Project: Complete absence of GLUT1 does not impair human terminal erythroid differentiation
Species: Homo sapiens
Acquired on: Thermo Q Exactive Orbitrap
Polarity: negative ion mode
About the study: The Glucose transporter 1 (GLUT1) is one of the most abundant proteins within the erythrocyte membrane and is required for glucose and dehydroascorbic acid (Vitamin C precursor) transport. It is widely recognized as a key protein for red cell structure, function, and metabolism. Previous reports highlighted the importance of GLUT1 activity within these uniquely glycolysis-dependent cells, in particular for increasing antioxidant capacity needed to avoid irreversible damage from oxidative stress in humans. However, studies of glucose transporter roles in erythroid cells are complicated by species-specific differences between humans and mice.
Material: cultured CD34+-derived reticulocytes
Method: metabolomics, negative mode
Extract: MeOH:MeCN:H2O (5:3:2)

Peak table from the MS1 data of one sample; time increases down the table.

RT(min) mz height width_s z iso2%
4.01 198.8915 4.9e3 5 - -
4.01 200.9537 4.7e3 8 - -
4.01 282.9578 4.3e3 5 - -
4.01 226.9309 3.6e3 7 - -
4.01 368.9192 3.3e3 8 - -
4.01 198.8653 2.9e3 9 - -
4.01 394.8957 2.9e3 7 - -
4.01 250.9103 2.8e3 8 - -
4.01 78.9173 2.7e3 10 - -
4.01 238.8844 2.7e3 8 - -
4.01 169.0648 2.6e3 7 - -
4.01 224.8945 2.6e3 8 - -
4.01 350.8386 2.5e3 14 - -
4.02 244.8744 1.2e4 8 - -
4.02 244.9054 1.2e4 8 - -
4.02 246.8902 6.7e3 8 - -
4.02 288.9320 5.0e3 8 - -
4.02 220.9181 5.0e3 10 - -
4.02 150.9612 4.6e3 10 - -
4.02 159.9380 4.2e3 12 - -
4.02 223.0194 4.1e3 7 - -
4.02 276.9915 4.0e3 6 - -
4.02 368.9766 3.6e3 6 - -
4.02 549.9519 3.2e3 8 - -
4.02 302.9474 3.0e3 9 - -
4.02 364.9063 2.8e3 6 - -
4.02 200.8884 2.7e3 6 - -
4.02 222.9153 2.5e3 6 - -
4.02 368.8360 2.5e3 3 - -
4.02 436.9638 2.1e3 5 - -
4.02 350.9448 2.0e3 4 - -
4.02 278.9034 1.9e3 7 - -
4.02 102.9553 3.8e4 11 - -
4.02 116.9710 3.2e4 9 - -
4.02 166.9926 2.8e4 10 - -
4.02 208.9204 1.5e4 9 - -
4.02 286.9736 1.4e4 9 - -
4.02 338.9296 1.3e4 9 - -
4.02 314.9686 1.2e4 8 - -
4.02 334.8960 1.1e4 8 - -
4.02 294.9033 1.0e4 7 - -
4.02 220.9439 9.7e3 9 - -
4.02 118.9680 9.5e3 8 - -
4.02 352.9454 8.8e3 5 - -
4.02 286.9163 8.7e3 9 - -
4.02 268.9421 7.3e3 6 - -
4.02 288.9007 7.3e3 8 - -
4.02 310.8774 7.3e3 7 - -
4.02 182.9222 7.0e3 9 - -
4.02 312.8931 6.0e3 8 - -
4.02 392.8805 4.5e3 8 - -
4.02 248.9965 4.5e3 8 - -
4.02 328.9011 4.4e3 7 - -
4.02 304.9396 4.4e3 7 - -
4.02 210.9174 4.4e3 7 - -
4.02 288.8873 4.1e3 6 - -
4.02 139.9092 3.9e3 13 - -
4.02 382.9559 3.7e3 10 - -
4.02 276.9082 3.6e3 8 - -
4.02 244.8971 3.6e3 9 - -
4.02 142.9949 3.5e3 8 - -
4.02 326.8778 3.4e3 8 - -
4.02 264.9261 3.0e3 6 - -
4.02 340.8880 2.8e3 8 - -
4.02 328.8382 2.5e3 7 - -
4.02 198.9648 2.5e3 11 - -
4.02 202.9518 2.4e3 3 - -
4.02 358.9115 2.4e3 7 - -
4.02 731.1767 2.3e3 5 - -
4.02 266.8792 2.3e3 4 - -
4.02 302.8642 2.2e3 9 - -
4.02 384.8675 2.2e3 8 - -
4.03 99.0048 3.9e4 9 - -
4.03 272.9579 2.4e4 9 - -
4.03 270.9422 2.3e4 8 - -
4.03 152.9769 1.8e4 9 - -
4.03 310.9348 1.7e4 8 - -
4.03 162.9668 1.7e4 25 - -
4.03 178.9019 1.6e4 8 - -
4.03 100.9840 1.5e4 9 - -
4.03 222.9362 1.5e4 8 - -
4.03 204.9125 1.3e4 9 - -
4.03 206.9281 1.3e4 9 - -
4.03 272.9005 9.1e3 8 - -
4.03 362.8910 7.8e3 8 - -
4.03 286.8903 6.2e3 11 - -
4.03 354.9610 5.9e3 9 - -
4.03 290.9242 5.7e3 9 - -
4.03 352.8627 5.1e3 6 - -
4.03 186.9285 4.9e3 6 - -
4.03 262.9549 4.9e3 11 - -
4.03 350.8700 4.7e3 7 - -
4.03 416.8990 4.7e3 7 - -
4.03 314.8853 3.9e3 7 - -
4.03 291.0073 3.7e3 6 - -
4.03 248.8947 3.4e3 7 - -
4.03 458.9096 3.2e3 7 - -
4.03 330.8978 3.1e3 6 - -
4.03 432.8726 2.7e3 6 - -
4.03 354.8779 2.6e3 8 - -
4.03 482.8705 2.6e3 5 - -
4.03 128.9791 2.6e3 9 - -
4.03 408.9118 2.2e3 4 - -
4.03 142.9480 2.2e3 12 - -
4.03 264.8873 2.0e3 7 - -
4.03 264.9158 2.0e3 4 - -
4.04 232.9650 5.0e4 9 1 -
4.04 228.9313 3.8e4 8 - -
4.04 218.9492 3.3e4 8 - -
4.04 206.8971 3.0e4 10 - -
4.04 246.9808 2.9e4 8 - -
4.04 256.9265 2.7e4 9 - -
4.04 180.9251 1.9e4 8 - -
4.04 188.9383 1.9e4 8 - -
4.04 181.0084 1.8e4 8 - -
4.04 91.0204 1.4e4 12 - -
4.04 296.9190 1.4e4 8 - -
4.04 258.9421 1.3e4 9 - -
4.04 268.9242 1.3e4 8 - -
4.04 300.9528 1.1e4 10 - -
4.04 248.9390 1.1e4 9 - -
4.04 230.9470 1.0e4 7 - -
4.04 129.9744 1.0e4 11 - -
4.04 244.9628 9.2e3 6 - -
4.04 376.9065 8.9e3 5 - -
4.04 248.9132 7.7e3 11 - -
4.04 400.8677 7.4e3 8 - -
4.04 254.9261 6.9e3 9 - -
4.04 260.9056 6.8e3 9 - -
4.04 182.9877 6.3e3 7 - -
4.04 378.9221 6.3e3 7 - -
4.04 209.0036 6.3e3 9 - -
4.04 324.9139 6.2e3 9 - -
4.04 164.9770 6.1e3 7 - -
4.04 234.9236 5.4e3 9 - -
4.04 101.9793 5.0e3 10 - -
4.04 420.9327 4.8e3 8 - -
4.04 284.8672 4.8e3 8 - -
4.04 274.8858 4.2e3 5 - -
4.04 330.9998 3.8e3 8 - -
4.04 330.9425 3.6e3 7 - -
4.04 406.9168 3.4e3 10 - -
4.04 416.8417 3.4e3 8 - -
4.04 378.8648 2.8e3 9 - -
4.04 396.8883 2.6e3 8 - -
4.04 168.9719 2.6e3 11 - -
4.04 224.0318 2.4e3 8 - -
4.04 178.8578 2.3e3 6 - -
4.04 306.8979 2.0e3 4 - -
4.04 422.9481 2.0e3 3 - -
4.04 250.1445 1.9e3 5 - -
4.04 418.8574 1.8e3 4 - -
4.04 223.8873 1.8e3 4 - -
4.04 263.0123 1.8e3 6 - -
4.04 312.9504 1.7e3 6 - -
4.05 118.9254 1.9e4 6 - -
4.05 104.9523 1.4e4 10 - -
4.05 108.0052 7.2e3 7 - -
4.05 194.9878 6.0e3 9 - -
4.05 354.9036 5.0e3 8 - -
4.05 224.9332 4.2e3 7 - -
4.05 392.9379 3.9e3 6 - -
4.05 121.9426 3.8e3 7 - -
4.05 236.8611 3.6e3 8 - -
4.05 444.8938 3.5e3 5 - -
4.05 234.9808 3.5e3 7 - -
4.05 368.8932 3.0e3 10 - -
4.05 237.9160 2.7e3 6 - -
4.05 262.9760 2.3e3 3 - -
4.05 118.0396 2.3e3 16 - -
4.06 262.9289 7.3e3 9 - -
4.06 340.9453 4.8e3 9 - -
4.06 330.9163 3.9e3 12 - -
4.06 396.9714 3.8e3 8 - -
4.06 372.9268 3.2e3 8 - -
4.06 440.8603 2.7e3 8 - -
4.06 422.8913 1.6e3 4 - -
4.07 330.8402 3.6e3 13 - -
4.07 180.9720 3.3e3 9 - -
4.07 154.9950 2.4e3 6 - -
4.07 221.9130 1.7e3 4 - -
4.08 157.0106 5.6e3 22 - -
4.08 113.9875 5.3e3 9 - -
4.08 402.8831 3.9e3 6 - -
4.08 316.9841 3.3e3 8 - -
4.08 344.9315 3.2e3 8 - -
4.08 138.9975 2.7e3 14 - -
4.08 192.9256 2.1e3 9 - -
4.08 87.0184 2.0e3 12 - -
4.08 262.8643 1.9e3 5 - -
4.08 112.0025 1.8e3 10 - -
4.08 241.2170 1.8e3 3 - -
4.08 88.0024 1.8e3 9 - -
4.08 125.0230 1.8e3 4 - -
4.08 288.9241 1.6e3 3 - -
4.08 207.8972 3.7e3 9 - -
4.08 312.8622 3.5e3 8 - -
4.08 184.9490 2.6e3 12 - -
4.08 164.9628 2.3e3 15 - -
4.08 370.9349 2.2e3 2 - -
4.08 368.9399 2.1e3 8 - -
4.08 218.8948 2.0e3 11 - -
4.08 338.9884 1.8e3 7 - -
4.08 442.0166 1.8e3 7 - -
4.09 123.0073 1.8e3 5 - -
4.10 274.9162 2.2e3 11 - -
4.10 394.8662 1.8e3 4 - -
4.10 332.8427 1.4e3 10 - -
4.10 259.8530 1.3e3 5 - -
4.11 137.0343 2.1e3 17 - -
4.11 803.1049 2.0e3 6 - -
4.13 256.8536 1.9e3 6 - -
4.14 163.0219 1.8e3 3 - -
4.14 324.8413 1.8e3 3 - -
4.14 328.8926 1.7e3 5 - -
4.14 250.1445 1.6e3 5 - -
4.14 275.9326 1.5e3 5 - -
4.14 346.8583 1.4e3 4 - -
4.14 163.0389 1.4e3 6 - -
4.14 235.8713 1.3e3 4 - -
4.15 140.9844 2.9e3 4 - -
4.15 306.0765 1.4e3 5 - -
4.15 168.9982 1.4e3 5 - -
4.16 147.0187 1.8e3 13 - -
4.16 597.0985 1.5e3 10 - -
4.16 122.0345 1.5e3 16 - -
4.17 106.0395 1.5e4 5 - -
4.17 188.8868 1.5e3 9 - -
4.17 233.9683 1.3e3 4 - -
4.18 150.0006 1.9e3 20 - -
4.18 115.0498 1.7e3 6 - -
4.18 141.0907 1.5e3 4 - -
4.18 218.9627 1.5e3 9 - -
4.18 159.9380 1.4e3 6 - -
4.19 150.8883 9.7e3 24 - -
4.19 656.1594 2.0e3 13 - -
4.19 158.0811 2.0e3 5 - -
4.19 99.9241 8.4e3 17 - -
4.19 111.0073 2.7e3 16 - -
4.19 90.0082 1.7e3 5 - -
4.20 317.8897 1.5e3 5 - -
4.20 377.0038 1.5e3 6 - -
4.20 196.8844 1.3e3 9 - -
4.21 667.1409 2.0e3 16 - -
4.23 118.9312 3.3e3 10 - -
4.23 351.2026 1.7e3 15 - -
4.23 641.1266 1.7e3 9 - -
4.23 893.1561 1.4e3 8 - -
4.24 91.0277 1.7e3 7 - -
4.24 442.0166 1.7e3 3 - -
4.24 278.8280 1.3e3 6 - -
4.25 402.9946 1.7e3 12 - -
4.25 176.8831 1.6e3 8 - -
4.25 108.0051 1.5e3 6 - -
4.25 134.0346 1.4e3 18 - -
4.25 804.1056 1.8e3 12 - -
4.25 508.1215 1.6e3 31 - -
4.25 179.8591 1.4e3 5 - -
4.26 178.8578 3.1e3 19 - -
4.26 241.8697 2.5e3 25 - -
4.26 168.9983 2.0e3 6 - -
4.26 253.8657 2.0e3 12 - -
4.26 144.1098 1.5e3 13 - -
4.26 685.1696 1.4e3 4 - -
4.26 259.8531 1.3e3 4 - -
4.27 300.9118 1.5e3 13 - -
4.27 99.0436 1.3e3 7 - -
4.28 158.8919 1.5e4 21 - -
4.28 320.8615 1.7e3 4 - -
4.28 241.2168 1.6e3 7 - -
4.28 316.9841 1.4e3 6 - -
4.29 90.0082 2.0e3 6 - -
4.29 803.1053 2.0e3 13 - -
4.29 141.0180 1.8e3 5 - -
4.29 132.0553 1.8e3 15 - -
4.29 96.0075 1.7e3 18 - -
4.29 187.0089 1.4e3 4 - -
4.30 228.0298 2.6e3 7 - -
4.30 288.9317 2.0e3 7 - -
4.30 340.7955 1.9e3 10 - -
4.30 157.0494 1.7e3 4 - -
4.30 420.9325 1.7e3 3 - -
4.30 187.1330 1.7e3 9 - -
4.30 163.0389 1.6e3 4 - -
4.30 164.9770 1.6e3 15 - -
4.30 185.1536 1.6e3 6 - -
4.30 198.9648 1.5e3 5 - -
4.30 142.9480 1.4e3 5 - -
4.30 192.9256 1.4e3 8 - -
4.30 154.0498 1.3e3 6 - -
4.30 318.8479 1.3e3 14 - -
4.31 88.0024 1.9e3 9 - -
4.31 168.9718 1.7e3 6 - -
4.31 328.8386 1.7e3 24 - -
4.31 327.8403 1.6e3 2 - -
4.31 191.1068 1.4e3 15 - -
4.31 684.1731 1.7e3 17 - -
4.31 170.0447 1.3e3 6 - -
4.32 125.0342 2.5e3 18 - -
4.32 99.0184 2.2e3 10 - -
4.32 131.0156 2.0e3 7 - -
4.32 103.0021 1.7e3 12 - -
4.32 186.0632 1.7e3 7 - -
4.32 354.9037 1.6e3 6 - -
4.33 121.0280 2.9e4 23 - -
4.33 91.0204 1.2e4 4 - -
4.33 274.8626 3.2e3 24 - -
4.33 140.9847 3.0e3 6 - -
4.33 144.0653 1.8e3 4 - -
4.33 113.0341 1.8e3 19 - -
4.33 258.8676 1.7e3 4 - -
4.33 143.0336 1.4e3 6 - -
4.33 125.0229 1.4e3 11 - -
4.33 247.9377 1.4e3 7 - -
4.33 128.9791 1.3e3 4 - -
4.33 113.0593 1.3e3 4 - -
4.34 82.0282 1.9e3 16 - -
4.34 184.0475 1.5e3 8 - -
4.35 99.0071 1.8e3 2 - -
4.35 442.0167 1.4e3 3 - -
4.36 240.0636 2.7e3 4 - -
4.36 141.0544 1.7e3 7 - -
4.36 182.8556 1.6e3 9 - -
4.36 231.0213 1.3e3 5 - -
4.36 155.1065 1.8e3 14 - -
4.36 306.0763 1.7e3 13 - -
4.36 817.1578 1.6e3 6 - -
4.36 522.0828 1.6e3 21 - -
4.36 523.0805 1.4e3 3 - -
4.36 377.0036 1.4e3 16 - -
4.36 166.9826 1.4e3 21 - -
4.36 151.8885 1.4e3 11 - -
4.36 108.0440 1.3e3 6 - -
4.37 266.8618 4.2e3 39 - -
4.37 187.8878 2.1e3 12 - -
4.37 253.2170 1.9e3 37 - -
4.37 278.1839 1.6e3 3 - -
4.37 235.8713 1.5e3 8 - -
4.37 445.0842 1.4e3 7 - -
4.38 211.0394 2.0e3 6 - -
4.39 74.9892 1.5e3 4 - -
4.39 305.1972 1.4e3 2 - -
4.41 130.0495 1.8e3 11 - -
4.41 684.1728 1.3e3 9 - -
4.42 314.8853 1.4e3 7 - -
4.42 200.9492 1.4e3 9 - -
4.42 140.9843 3.2e3 5 - -
4.42 118.9312 2.4e3 13 - -
4.42 731.1772 2.2e3 31 - -
4.42 176.8831 1.7e3 6 - -
4.42 317.8897 1.3e3 5 - -
4.43 138.9861 1.6e3 28 - -
4.43 442.0166 1.5e3 3 - -
4.43 164.8881 1.5e3 9 - -
4.43 209.0036 1.5e3 5 - -
4.43 238.8908 1.3e3 5 - -
4.44 597.0987 2.0e3 11 - -
4.44 304.9640 1.8e3 25 - -
4.44 198.9648 1.3e3 8 - -
4.44 144.0653 1.3e3 4 - -
4.48 213.1852 2.2e3 8 - -
4.48 188.8867 1.6e3 2 - -
4.48 270.8597 4.7e3 37 - -
4.48 351.2027 1.6e3 24 - -
4.48 99.0436 1.4e3 7 - -
4.48 163.0389 1.3e3 11 - -
4.49 209.8491 1.7e3 16 - -
4.49 352.9453 1.5e3 11 - -
4.49 278.8840 1.4e3 12 - -
4.49 197.9015 1.3e3 14 - -
4.51 394.8667 1.5e3 9 - -
4.51 136.8974 1.3e3 6 - -
4.51 268.9420 1.3e3 6 - -
4.52 657.1574 1.7e3 6 - -
4.53 114.9326 1.9e4 17 - -
4.54 685.1706 1.6e3 6 - -
4.54 74.9892 1.5e3 15 - -
4.54 346.0555 1.7e3 10 - -
4.55 234.9232 1.7e3 3 - -
4.56 118.9406 1.8e3 4 - -
4.56 142.9480 1.3e3 19 - -
4.57 158.8918 1.0e4 3 - -
4.57 158.0891 2.7e3 6 - -
4.57 208.8480 1.8e3 33 - -
4.57 286.9161 1.5e3 20 - -
4.57 158.0810 1.5e3 8 - -
4.57 804.1056 1.4e3 10 - -
4.57 378.9223 1.4e3 4 - -
4.58 445.0842 1.6e3 5 - -
4.58 90.0082 1.5e3 12 - -
4.59 207.8973 1.3e3 8 - -
4.60 139.9092 1.6e3 23 - -
4.60 315.8936 1.3e3 4 - -
4.60 222.9760 1.3e3 15 - -
4.60 200.9538 1.3e3 5 - -
4.60 176.8831 1.7e3 26 - -
4.60 312.8622 1.3e3 16 - -
4.60 206.9491 1.3e3 7 - -
4.61 144.9979 1.3e3 9 - -
4.62 162.9668 1.3e4 12 - -
